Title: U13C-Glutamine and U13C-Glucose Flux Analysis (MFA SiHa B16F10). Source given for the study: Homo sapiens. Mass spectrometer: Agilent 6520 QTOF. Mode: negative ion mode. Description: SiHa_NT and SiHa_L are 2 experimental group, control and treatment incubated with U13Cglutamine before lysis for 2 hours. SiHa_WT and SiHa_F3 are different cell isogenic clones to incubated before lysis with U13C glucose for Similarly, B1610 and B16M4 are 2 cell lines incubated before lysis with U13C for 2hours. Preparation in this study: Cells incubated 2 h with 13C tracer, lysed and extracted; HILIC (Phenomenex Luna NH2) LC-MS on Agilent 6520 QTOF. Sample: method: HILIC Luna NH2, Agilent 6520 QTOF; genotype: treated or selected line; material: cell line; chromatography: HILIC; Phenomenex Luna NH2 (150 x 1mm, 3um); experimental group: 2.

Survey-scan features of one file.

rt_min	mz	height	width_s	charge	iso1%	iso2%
13.62	307.083	1.4e3	9	-	-	-
13.62	345.027	1.2e3	8	-	-	-
13.62	314.006	1.1e3	11	-	-	-
13.64	273.992	2.9e3	24	-	-	-
13.64	303.072	2.7e3	15	-	-	-
13.64	323.047	1.3e3	15	-	-	-
13.64	209.023	1.2e3	11	-	-	-
13.64	328.061	1.1e3	14	-	-	-
13.64	252.037	1.0e3	19	-	-	-
13.65	342.081	2.1e3	15	-	-	-
13.65	326.057	1.4e3	14	-	-	-
13.65	327.059	1.3e3	11	-	-	-
13.65	366.069	1.2e3	9	-	-	-
13.65	285.998	1.1e3	25	-	-	-
13.65	252.040	1.0e3	15	-	-	-
13.65	102.056	1.0e3	18	-	-	-
13.67	212.032	1.2e3	8	-	-	-
13.67	228.933	1.0e3	10	-	-	-
13.69	129.039	2.9e3	17	-	-	-
13.69	321.102	2.6e3	14	-	-	-
13.69	337.064	2.6e3	11	-	-	-
13.69	363.059	2.0e3	15	-	-	-
13.69	316.086	2.0e3	14	-	-	-
13.69	359.045	1.7e3	16	-	-	-
13.69	338.066	1.5e3	15	-	-	-
13.69	211.031	1.4e3	19	-	-	-
13.69	360.047	1.3e3	16	-	-	-
13.69	344.087	1.0e3	20	-	-	-
13.70	361.052	2.5e3	14	-	-	-
13.70	316.083	2.3e3	10	-	-	-
13.70	323.108	1.2e3	11	-	-	-
13.70	338.070	1.2e3	9	-	-	-
13.70	228.047	1.0e3	11	-	-	-
13.72	341.076	3.0e3	14	-	-	-
13.72	210.026	2.3e3	24	-	-	-
13.72	362.055	1.9e3	14	-	-	-
13.72	364.062	1.9e3	12	-	-	-
13.72	275.999	1.8e3	21	-	-	-
13.72	322.104	1.6e3	15	-	-	-
13.72	343.082	1.6e3	13	-	-	-
13.72	341.994	1.2e3	21	-	-	-
13.72	366.063	1.2e3	6	-	-	-
13.74	340.074	2.4e3	13	-	-	-
13.75	232.065	1.2e3	37	-	-	-
13.75	288.003	1.1e3	15	-	-	-
13.77	173.102	1.3e3	6	-	-	-
13.77	277.003	1.2e3	28	-	-	-
13.80	211.076	1.1e3	19	-	-	-
13.80	345.090	9.9e2	18	-	-	-
13.87	167.079	1.1e3	51	-	-	-
13.87	164.973	1.1e3	7	-	-	-
13.89	233.923	1.5e3	11	-	-	-
13.90	294.902	1.4e3	5	-	-	-
13.90	232.062	1.1e3	14	-	-	-
13.92	544.068	1.6e3	22	-	-	-
13.92	336.902	1.6e3	42	-	-	-
13.92	249.037	1.0e3	11	-	-	-
13.95	562.035	1.9e3	20	1	36	-
13.95	666.114	1.2e3	24	-	-	-
13.95	276.939	1.1e3	16	-	-	-
13.97	572.068	1.7e3	21	-	-	-
13.97	542.060	1.5e3	19	-	-	-
13.97	473.285	1.1e3	21	-	-	-
13.99	228.932	1.6e3	25	-	-	-
13.99	549.084	1.6e3	17	-	-	-
14.00	672.134	2.8e3	21	-	-	-
14.00	174.059	1.7e3	5	-	-	-
14.00	547.078	1.5e3	19	-	-	-
14.00	318.147	1.1e3	51	-	-	-
14.00	214.916	9.8e2	13	-	-	-
14.02	221.060	3.1e3	19	-	-	-
14.02	255.023	1.1e3	24	-	-	-
14.04	546.073	1.8e3	19	-	-	-
14.04	285.097	1.8e3	51	-	-	-
14.04	541.056	1.4e3	23	-	-	-
14.04	689.099	1.2e3	24	-	-	-
14.04	473.291	1.0e3	17	-	-	-
14.05	243.043	1.5e3	17	-	-	-
14.07	325.021	1.7e3	7	-	-	-
14.07	198.960	1.6e3	24	-	-	-
14.07	177.038	1.6e3	45	-	-	-
14.07	150.934	1.1e3	29	-	-	-
14.09	291.095	1.2e3	15	-	-	-
14.10	275.105	1.6e3	37	-	-	-
14.10	249.036	1.6e3	9	-	-	-
14.10	208.073	1.2e3	7	-	-	-
14.12	247.045	2.8e3	33	-	-	-
14.12	473.287	1.0e3	13	-	-	-
14.14	233.048	2.3e3	43	-	-	-
14.14	405.160	1.9e3	6	-	-	-
14.15	253.021	2.0e3	44	-	-	-
14.19	304.062	1.1e3	20	-	-	-
14.20	254.906	1.5e3	46	-	-	-
14.24	294.898	1.9e3	27	-	-	-
14.24	274.052	1.3e3	29	-	-	-
14.25	198.911	1.2e3	39	-	-	-
14.29	254.959	2.3e3	18	-	-	-
14.29	275.108	1.6e3	19	-	-	-
14.29	186.973	9.8e2	8	-	-	-
14.30	174.060	1.9e3	38	-	-	-
